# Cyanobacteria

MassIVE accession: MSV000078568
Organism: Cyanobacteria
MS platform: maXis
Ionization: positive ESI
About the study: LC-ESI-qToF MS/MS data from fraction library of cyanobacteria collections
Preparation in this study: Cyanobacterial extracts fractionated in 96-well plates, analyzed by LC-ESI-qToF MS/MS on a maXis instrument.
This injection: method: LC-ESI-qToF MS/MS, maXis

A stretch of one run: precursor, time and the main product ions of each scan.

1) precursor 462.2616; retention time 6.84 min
95.048[60], 134.981[71],
153.027[55], 156.080[69],
161.138[63], 177.089[56],
183.055[51], 187.024[49],
213.064[49], 215.085[77],
250.185[60], 291.134[100],
292.116[64], 295.196[56],
297.059[48], 300.137[64],
333.232[55], 347.159[63],
347.210[55], 356.750[63],
357.235[53], 364.156[71],
386.865[48], 387.238[41],
388.263[59], 394.237[45],
406.323[64], 409.692[85],
422.152[51], 426.264[51],
441.351[48], 449.217[78],
459.231[56], 459.304[49],
460.311[53], 460.682[79]

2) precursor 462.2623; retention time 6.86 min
121.945[41], 133.107[35],
134.060[35], 146.093[39],
149.092[35], 157.064[35],
162.090[58], 163.072[38],
167.104[62], 177.092[100],
180.113[35], 187.122[43],
196.066[37], 204.100[50],
210.114[39], 213.069[39],
215.070[68], 217.083[59],
222.972[40], 226.948[43],
243.067[36], 250.177[77],
251.179[80], 330.130[47],
331.850[54], 340.223[36],
350.127[35], 374.278[36],
391.131[36], 394.234[48],
396.252[59], 406.235[35],
409.768[35], 426.266[75],
430.220[63], 437.738[41]

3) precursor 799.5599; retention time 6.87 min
107.087[38], 153.056[33],
177.017[35], 191.106[31],
218.955[39], 231.138[30],
275.197[33], 278.917[35],
286.246[67], 303.123[32],
309.238[44], 313.272[68],
316.167[47], 320.111[38],
323.209[34], 333.174[44],
349.245[43], 353.233[42],
367.181[33], 369.213[33],
426.267[38], 430.923[32],
462.244[33], 464.243[36],
469.274[87], 470.288[62],
479.364[37], 498.173[32],
557.306[44], 561.420[31],
571.306[100], 573.294[33],
583.883[40], 633.379[30],
795.360[34], 796.512[79]

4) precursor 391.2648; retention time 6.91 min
110.025[24], 135.015[40],
152.990[42], 167.034[30],
181.143[26], 183.176[26],
188.912[30], 209.111[28],
221.113[33], 222.156[24],
223.130[35], 231.132[29],
234.088[29], 252.869[29],
258.192[26], 261.033[33],
263.169[31], 272.175[28],
273.181[25], 277.139[26],
279.157[35], 288.025[26],
301.180[31], 309.205[75],
315.127[26], 316.171[24],
317.173[28], 319.204[28],
321.209[26], 323.152[26],
323.218[100], 328.862[26],
345.201[58], 349.086[36],
350.157[26], 389.268[42]

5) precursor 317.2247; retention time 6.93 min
103.052[39], 105.076[51],
107.048[46], 121.030[48],
121.107[41], 129.034[59],
149.062[41], 151.076[40],
157.101[39], 159.010[43],
171.110[40], 180.046[44],
180.998[43], 193.015[44],
193.162[46], 213.125[43],
225.123[43], 231.132[40],
239.105[96], 251.160[52],
255.170[41], 259.158[44],
275.875[44], 283.202[41],
284.996[45], 304.906[45],
314.707[39], 315.194[49],
315.226[100]

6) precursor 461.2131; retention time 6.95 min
121.067[3], 158.065[4],
167.101[4], 177.131[3],
179.073[3], 188.100[3],
213.166[3], 215.126[4],
218.908[3], 263.101[3],
265.171[4], 267.135[3],
279.899[3], 296.116[3],
303.150[5], 339.134[10],
340.143[6], 354.970[3],
356.117[100], 356.175[4],
357.121[33], 358.118[8],
359.095[3], 359.122[3],
359.148[3], 376.931[4],
378.223[3], 384.070[3],
408.247[3], 418.276[4],
428.213[7], 429.214[5],
443.284[3], 443.314[3],
450.145[3], 459.235[7]

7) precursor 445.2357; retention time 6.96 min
148.999[4], 151.076[4],
203.086[4], 205.121[5],
214.910[4], 215.105[4],
249.153[5], 263.124[4],
267.949[5], 322.144[5],
340.141[100], 340.218[6],
341.147[19], 342.151[5],
346.228[6], 354.689[6],
357.086[5], 358.104[7],
361.116[6], 363.247[14],
363.309[5], 370.077[4],
383.154[4], 385.167[4],
387.123[4], 394.160[4],
397.743[5], 401.487[4],
402.229[4], 407.242[4],
442.242[5], 442.288[4],
443.175[7], 443.230[4],
443.328[8], 445.240[5]

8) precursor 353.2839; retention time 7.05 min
135.115[34], 154.998[39],
156.182[29], 158.955[31],
165.096[42], 179.905[34],
196.158[36], 226.943[38],
241.132[41], 262.186[31],
266.200[32], 267.110[36],
268.866[32], 274.106[34],
287.131[40], 290.120[32],
302.071[36], 314.292[32],
326.941[33], 327.935[30],
349.198[39], 350.243[32],
351.175[34], 351.225[26],
351.249[100]

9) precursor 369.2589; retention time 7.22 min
97.065[41], 103.042[53],
164.973[39], 173.131[41],
220.181[40], 251.248[41],
274.986[54], 297.154[38],
303.227[41], 331.266[40],
347.733[61], 367.219[100]

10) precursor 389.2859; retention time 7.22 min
124.124[60], 149.021[56],
167.979[43], 181.094[43],
228.041[60], 245.147[50],
252.173[49], 275.881[49],
279.190[51], 295.168[67],
297.127[61], 305.240[49],
309.084[63], 309.203[66],
310.246[46], 311.127[49],
329.208[59], 333.175[45],
339.958[69], 342.752[55],
350.813[54], 359.243[48],
369.162[100], 387.232[52]

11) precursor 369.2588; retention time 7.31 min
142.938[34], 155.102[35],
167.037[30], 170.161[31],
175.037[34], 212.141[44],
227.107[37], 245.141[43],
293.206[43], 311.095[34],
321.130[31], 323.266[35],
324.151[33], 328.154[30],
331.230[34], 339.245[30],
346.198[32], 367.162[73],
367.219[100]

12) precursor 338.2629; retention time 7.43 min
88.094[3], 96.095[4],
107.085[4], 110.034[4],
135.117[4], 149.093[12],
150.102[4], 162.104[4],
165.126[4], 165.884[4],
168.150[3], 178.993[4],
179.106[7], 179.947[4],
182.122[4], 194.126[17],
195.144[4], 209.111[5],
209.154[4], 223.129[14],
229.763[3], 235.129[100],
236.131[22], 239.093[3],
249.147[3], 251.198[3],
263.158[3], 268.161[3],
283.690[3], 291.191[4],
301.161[4], 308.157[3],
319.221[9], 320.231[4],
329.176[3], 335.738[3]

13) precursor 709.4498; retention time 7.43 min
115.050[61], 150.971[45],
165.126[48], 174.114[73],
175.113[64], 200.953[49],
211.067[78], 226.942[53],
239.092[48], 259.129[51],
260.136[45], 285.246[48],
293.171[49], 311.162[53],
315.198[49], 329.248[59],
338.242[51], 339.176[45],
349.227[56], 367.224[52],
385.230[51], 390.883[56],
392.315[100], 393.261[78],
394.256[46], 397.218[46],
398.240[66], 399.158[61],
414.268[86], 447.047[61],
455.188[52], 469.279[82],
529.527[51], 545.807[49],
612.325[47], 671.403[56]

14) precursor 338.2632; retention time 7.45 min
133.101[2], 149.095[3],
194.128[3], 234.120[3],
235.130[100], 236.134[14],
247.139[2], 277.125[4],
319.221[4], 320.227[2],
336.217[2]

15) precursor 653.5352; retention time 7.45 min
235.129[10], 337.234[14],
338.245[100], 339.248[29],
340.249[5]

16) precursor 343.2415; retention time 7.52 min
79.052[4], 107.089[3],
109.065[4], 109.923[4],
115.054[3], 139.107[4],
145.106[4], 197.135[3],
202.128[3], 215.143[3],
219.096[4], 224.929[3],
229.112[4], 237.080[3],
240.193[4], 242.081[3],
255.091[3], 263.243[3],
273.177[3], 281.199[3],
282.268[3], 285.074[3],
299.198[3], 300.167[4],
302.257[3], 304.261[100],
304.879[3], 305.264[16],
305.324[4], 308.032[3],
308.301[3], 322.283[3],
323.259[3], 324.692[4],
327.200[3], 341.269[4]

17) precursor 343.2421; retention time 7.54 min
211.142[3], 282.276[3],
304.261[100], 305.264[16],
327.231[2], 341.149[3],
341.257[2]

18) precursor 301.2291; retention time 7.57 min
139.111[72], 143.109[69],
151.147[72], 175.153[85],
188.100[80], 227.146[100],
257.974[61], 281.162[66],
291.208[61]

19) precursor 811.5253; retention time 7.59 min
185.039[21], 211.206[20],
278.223[12], 285.244[25],
301.091[30], 349.230[12],
373.115[26], 385.185[16],
429.157[16], 439.344[12],
443.187[13], 469.277[94],
470.282[19], 499.256[14],
528.278[17], 541.297[27],
583.344[14], 611.377[24],
612.379[12], 642.385[18],
644.366[13], 652.410[14],
653.387[100], 654.388[49],
707.430[48], 708.435[30],
747.421[16], 748.434[18],
765.434[15], 766.434[15],
777.479[100], 778.480[41],
779.484[27], 793.460[22],
794.459[13], 809.540[23]

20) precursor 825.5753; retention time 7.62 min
175.145[24], 189.125[24],
218.105[32], 245.119[29],
261.220[29], 271.230[26],
287.164[31], 307.246[24],
341.170[28], 343.136[23],
349.198[29], 351.211[47],
352.213[34], 377.203[30],
378.200[26], 385.137[23],
388.248[25], 406.657[28],
411.297[24], 447.052[25],
457.229[24], 463.322[30],
474.293[29], 497.311[36],
498.312[32], 553.034[30],
569.293[100], 655.436[24],
656.257[24], 663.465[24],
681.427[32], 690.824[27],
761.524[27], 822.510[71],
823.418[26], 823.522[74]

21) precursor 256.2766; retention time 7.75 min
49.981[63], 131.108[56],
135.117[100], 138.029[57],
143.071[58], 158.150[48],
170.010[41], 172.952[48],
179.966[62], 188.092[42],
195.102[59], 208.091[51],
211.208[57], 213.157[43],
214.108[65], 214.921[60],
219.211[42], 239.154[51]

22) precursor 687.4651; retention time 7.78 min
129.070[29], 129.987[30],
145.099[25], 168.098[28],
169.121[28], 185.042[25],
203.054[33], 209.116[30],
226.949[27], 228.191[27],
232.929[31], 253.150[30],
265.151[25], 271.153[45],
285.240[65], 330.238[26],
337.108[25], 362.300[30],
363.256[32], 365.141[25],
366.148[25], 376.178[24],
418.886[24], 447.291[30],
448.293[26], 459.215[73],
462.285[25], 469.269[100],
470.273[59], 508.400[27],
509.385[24], 525.371[39],
564.663[24], 574.619[27],
597.337[25], 624.812[29]

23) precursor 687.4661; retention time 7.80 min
120.088[22], 123.115[19],
145.044[20], 169.127[27],
179.102[19], 185.038[24],
198.826[23], 201.072[22],
203.046[23], 211.137[20],
212.220[27], 226.949[18],
233.182[19], 243.163[23],
267.113[26], 288.917[20],
313.110[23], 337.153[19],
364.214[19], 365.139[30],
366.130[18], 367.245[21],
373.178[36], 373.204[22],
447.300[19], 456.055[21],
459.222[82], 469.276[100],
470.280[26], 487.877[18],
583.263[22], 617.299[21],
658.119[19], 669.409[25],
685.254[19], 685.423[26]

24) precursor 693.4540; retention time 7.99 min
145.060[31], 162.051[30],
163.150[29], 173.039[31],
192.871[32], 219.084[31],
226.952[42], 235.130[27],
247.123[26], 248.122[31],
271.082[27], 273.169[30],
285.242[46], 309.230[27],
311.291[27], 333.871[26],
335.269[33], 337.174[27],
370.235[27], 376.151[33],
387.239[28], 404.255[37],
423.276[30], 437.179[29],
441.898[33], 464.976[27],
465.210[51], 465.310[28],
466.200[31], 469.274[100],
470.271[48], 491.363[29],
533.357[28], 544.821[28],
633.092[34], 691.466[44]

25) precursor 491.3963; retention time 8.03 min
143.087[76], 167.103[46],
188.988[53], 190.139[54],
216.142[49], 220.935[51],
225.078[46], 229.158[100],
241.045[45], 242.285[53],
252.872[55], 270.319[96],
285.234[50], 293.051[46],
335.124[56], 362.937[67],
367.196[53], 376.197[60],
385.163[59], 387.275[49],
392.277[50], 395.717[53],
412.706[64], 424.165[49],
439.354[65], 458.310[50],
459.333[76], 489.304[62],
489.794[68]

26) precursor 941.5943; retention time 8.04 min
153.017[35], 259.142[34],
277.214[40], 297.133[34],
308.370[34], 347.100[55],
359.099[47], 363.084[82],
386.159[34], 431.137[42],
487.357[36], 533.218[34],
545.212[37], 547.237[44],
551.177[34], 561.462[36],
605.225[58], 631.323[81],
690.356[35], 703.355[50],
704.354[64], 713.322[37],
731.383[48], 759.422[42],
773.436[49], 785.450[36],
795.628[34], 813.451[100],
814.477[52], 846.464[34],
854.488[34], 855.469[36],
897.498[49], 923.556[47],
924.534[62], 925.522[34]

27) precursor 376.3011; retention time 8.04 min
107.085[79], 107.974[63],
126.029[68], 177.115[77],
200.026[71], 251.131[84],
266.050[61], 293.184[85],
298.679[82], 299.047[68],
307.148[56], 308.094[66],
342.214[63], 372.151[100],
374.350[69]

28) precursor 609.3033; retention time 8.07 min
235.130[34], 244.101[42],
250.161[37], 253.094[37],
288.798[38], 293.106[38],
338.938[36], 345.235[39],
447.214[42], 476.217[89],
477.233[69], 478.251[39],
487.199[52], 488.208[36],
489.221[58], 499.214[62],
500.146[35], 500.226[45],
503.242[64], 504.243[65],
514.235[48], 515.236[78],
519.227[44], 521.213[52],
521.250[45], 531.236[49],
532.243[38], 541.215[65],
549.246[58], 550.260[77],
552.237[41], 560.235[87],
577.237[44], 591.264[100],
592.258[50], 607.260[39]

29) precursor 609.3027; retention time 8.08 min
248.145[19], 291.161[18],
300.913[19], 433.236[23],
459.204[26], 475.212[27],
476.213[34], 479.252[26],
487.213[23], 489.236[20],
493.213[23], 494.257[28],
499.197[30], 503.244[25],
505.221[23], 513.232[23],
515.240[38], 516.262[29],
516.701[20], 517.212[26],
517.253[21], 518.228[40],
519.237[21], 521.224[20],
521.251[24], 526.275[30],
531.236[57], 532.248[54],
533.253[28], 550.254[100],
551.145[19], 551.265[53],
559.233[62], 570.971[19],
591.263[29], 592.257[38]

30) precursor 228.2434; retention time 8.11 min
97.102[41], 105.935[29],
115.050[30], 128.952[30],
139.161[27], 145.929[100],
145.968[37], 151.152[31],
158.151[23], 163.112[26],
163.873[30], 163.945[36],
166.952[31], 168.178[31],
185.129[34], 186.953[27],
186.983[25], 187.942[31],
201.213[25], 204.854[30],
210.221[92], 216.032[26],
226.125[37]
